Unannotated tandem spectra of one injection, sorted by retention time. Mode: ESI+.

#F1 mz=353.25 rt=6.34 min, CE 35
308.15, 10000
307.22, 9639
236.08, 8931
235.13, 7954
263.03, 7563
261.30, 7212
177.12, 5645
265.76, 2415
293.12, 2126
283.00, 1610
278.97, 1166
260.06, 799
275.06, 790
277.50, 667
207.25, 626
294.07, 626
290.99, 606
231.02, 478

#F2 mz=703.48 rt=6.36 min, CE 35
615.42, 10000
541.06, 9058
449.17, 6445
360.28, 5107
686.29, 4395
612.88, 4155
667.21, 2893
584.94, 2344
658.88, 1677
639.65, 1404
403.18, 812

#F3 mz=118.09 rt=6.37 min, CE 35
59.42, 10000
58.40, 9917
118.16, 620
60.36, 493

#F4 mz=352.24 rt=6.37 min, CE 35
235.11, 10000
261.97, 3901
306.02, 1736
334.26, 1337
315.97, 1016
212.22, 1000
293.16, 826
290.32, 762
156.40, 753
292.34, 740
311.32, 690
231.56, 670
279.97, 622
174.12, 606
223.07, 600
155.60, 515
289.20, 511
308.21, 494

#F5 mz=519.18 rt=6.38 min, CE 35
177.14, 10000
348.21, 4741
267.24, 891
258.19, 818
458.98, 635
362.30, 486

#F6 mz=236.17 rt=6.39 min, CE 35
118.24, 10000
119.29, 6152
86.28, 5854
87.38, 711
133.24, 664
132.18, 559

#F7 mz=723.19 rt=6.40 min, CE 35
440.83, 10000
380.87, 3860
366.84, 1320
524.84, 676

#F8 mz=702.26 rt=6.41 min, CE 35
632.83, 10000

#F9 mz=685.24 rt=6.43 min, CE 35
343.14, 10000
259.80, 8398
324.69, 5322

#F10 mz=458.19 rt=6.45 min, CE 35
134.27, 10000
295.77, 8379
307.12, 6260

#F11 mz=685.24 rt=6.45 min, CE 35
642.87, 10000
324.80, 7969
409.40, 6108
326.16, 4084

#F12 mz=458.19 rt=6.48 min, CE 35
325.11, 10000
278.14, 3237
275.97, 2271
295.18, 2209
295.94, 1122
416.23, 900
277.50, 825

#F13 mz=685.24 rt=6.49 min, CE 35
667.35, 10000

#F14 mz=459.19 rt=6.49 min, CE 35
441.29, 10000
404.22, 6729
423.02, 3447

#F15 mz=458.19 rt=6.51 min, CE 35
278.12, 10000
295.45, 3967
342.62, 2678

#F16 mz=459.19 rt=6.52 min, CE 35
289.51, 10000

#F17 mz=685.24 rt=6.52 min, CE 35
487.92, 10000
342.62, 3794
348.50, 1997

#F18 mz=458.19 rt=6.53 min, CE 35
343.29, 10000
407.66, 9302
296.01, 8091
324.73, 6309
214.46, 5068
278.16, 3760

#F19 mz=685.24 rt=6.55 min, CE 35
644.27, 10000

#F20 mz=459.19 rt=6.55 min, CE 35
441.00, 10000
331.15, 9395
288.50, 6108
299.04, 2664

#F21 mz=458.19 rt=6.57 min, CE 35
277.65, 10000
134.03, 8374
443.16, 7676
421.85, 7251
295.12, 5840
309.01, 5747

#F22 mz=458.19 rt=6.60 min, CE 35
296.03, 10000
355.06, 6606
134.06, 4790
441.31, 4287
353.19, 4229
438.23, 3176
367.58, 2576
440.43, 1382

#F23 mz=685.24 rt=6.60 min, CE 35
487.63, 10000
486.28, 9473
669.16, 4531
308.53, 3269
343.23, 3059

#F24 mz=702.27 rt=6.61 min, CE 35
665.80, 10000

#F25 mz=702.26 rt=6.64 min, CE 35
685.06, 10000
573.24, 8269

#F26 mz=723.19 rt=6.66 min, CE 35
500.98, 10000
440.97, 6030
681.43, 2881
411.03, 1699

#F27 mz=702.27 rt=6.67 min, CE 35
502.94, 10000

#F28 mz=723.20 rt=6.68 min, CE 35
440.95, 10000
479.09, 3987
232.84, 2932
554.82, 1385
265.41, 1230
543.06, 927

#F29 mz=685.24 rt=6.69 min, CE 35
667.14, 10000
342.10, 4021
522.44, 2141

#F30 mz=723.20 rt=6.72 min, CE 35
440.97, 10000
671.46, 8359
680.29, 5972
542.87, 4910
381.26, 3093
536.18, 1642
564.38, 1428
704.99, 1399
561.14, 1393

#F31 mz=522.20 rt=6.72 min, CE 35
325.02, 10000
342.71, 9414
324.41, 5010
486.75, 3462
289.05, 3037
504.52, 2659
486.13, 1903
253.26, 798
306.82, 765
503.70, 708
258.22, 690
375.36, 637
246.85, 488

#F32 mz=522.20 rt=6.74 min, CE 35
324.84, 10000
342.70, 6743
486.98, 3843
504.25, 2830
486.14, 2786
341.32, 1604
289.08, 1586
162.99, 931
503.41, 900
324.17, 731
259.06, 709
505.01, 698
252.87, 661
229.08, 448
288.42, 443

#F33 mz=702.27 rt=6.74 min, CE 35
685.09, 10000
503.41, 4297

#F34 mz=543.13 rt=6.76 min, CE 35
381.14, 10000
363.03, 5278

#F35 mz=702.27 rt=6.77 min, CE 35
685.19, 10000

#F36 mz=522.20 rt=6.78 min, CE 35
324.86, 10000
504.49, 6978
342.97, 6753
486.63, 3792
342.36, 2620
485.64, 741
463.13, 678
376.14, 676
288.96, 617
505.16, 604
292.41, 590
163.25, 581
157.36, 556
340.50, 542
259.01, 465
503.40, 420

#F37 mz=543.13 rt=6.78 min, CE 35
381.11, 10000
363.07, 5830

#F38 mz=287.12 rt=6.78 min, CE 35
186.13, 10000
197.12, 1500
168.17, 1233
269.11, 648
241.10, 545
169.19, 431

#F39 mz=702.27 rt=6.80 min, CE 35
360.27, 10000
219.13, 4683
329.24, 2489
431.27, 2389
472.89, 1548

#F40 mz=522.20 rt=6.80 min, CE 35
324.83, 10000
486.65, 3701
504.76, 3301
342.04, 2861
342.94, 2642
223.17, 1550
387.02, 1478
450.67, 1024
321.92, 951
468.37, 928
288.86, 913
503.76, 859
360.06, 845
502.05, 774
230.89, 629
258.08, 540
259.15, 490
499.88, 482
271.36, 478
262.02, 425

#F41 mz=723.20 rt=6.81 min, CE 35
543.12, 10000
560.96, 9204
571.81, 6895
440.76, 6484
705.09, 6255
681.47, 4844
513.39, 3608
500.39, 3281
422.66, 2825
666.82, 2186
680.24, 2186
702.48, 1359
606.13, 1089
658.42, 908
402.11, 908

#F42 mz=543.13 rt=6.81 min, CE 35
381.06, 10000
363.16, 4436

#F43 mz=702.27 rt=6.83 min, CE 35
490.24, 10000
530.36, 2944
531.12, 2854
471.14, 1686

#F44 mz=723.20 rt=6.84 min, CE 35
440.90, 10000
560.57, 3657
687.33, 2908
680.22, 2489
287.19, 1769
309.97, 1465
542.85, 1431
380.10, 1251
422.76, 1206
453.20, 771

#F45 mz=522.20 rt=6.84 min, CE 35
504.59, 10000
324.73, 8726
486.38, 5278
342.11, 3347
288.81, 3079
342.73, 2496
316.22, 1187
266.30, 1069
502.61, 1036
462.06, 737
297.08, 732
199.76, 684
177.32, 558
163.34, 476
399.40, 401

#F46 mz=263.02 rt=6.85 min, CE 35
245.10, 10000
217.11, 5811
145.23, 1809
228.04, 1703
226.94, 1432
118.26, 1008
148.24, 930
130.34, 721
199.07, 565
102.22, 507
172.07, 406

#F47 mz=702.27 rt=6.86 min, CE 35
316.28, 10000

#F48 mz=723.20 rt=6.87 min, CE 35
441.04, 10000
452.39, 4124
640.78, 2983
582.11, 1666
470.98, 1261
543.08, 1089
559.75, 889

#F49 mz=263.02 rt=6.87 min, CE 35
245.06, 10000
217.11, 6997
228.12, 3149
227.09, 2664
130.16, 1119
148.27, 985
172.08, 767
145.26, 619
118.24, 547
198.98, 507
147.60, 436

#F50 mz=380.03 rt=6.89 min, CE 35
311.90, 10000

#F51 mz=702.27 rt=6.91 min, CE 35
491.71, 10000
687.22, 7446
564.16, 4236
380.07, 2815
259.32, 2583
662.69, 2037
466.42, 1371

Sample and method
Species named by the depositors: Spinacia oleracea
Mass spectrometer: LTQ-FT (Thermo Fisher Scientific)
Sample: cultivar: Kurohaminstarland; tissue: leaf; organism: Spinacia oleracea
Data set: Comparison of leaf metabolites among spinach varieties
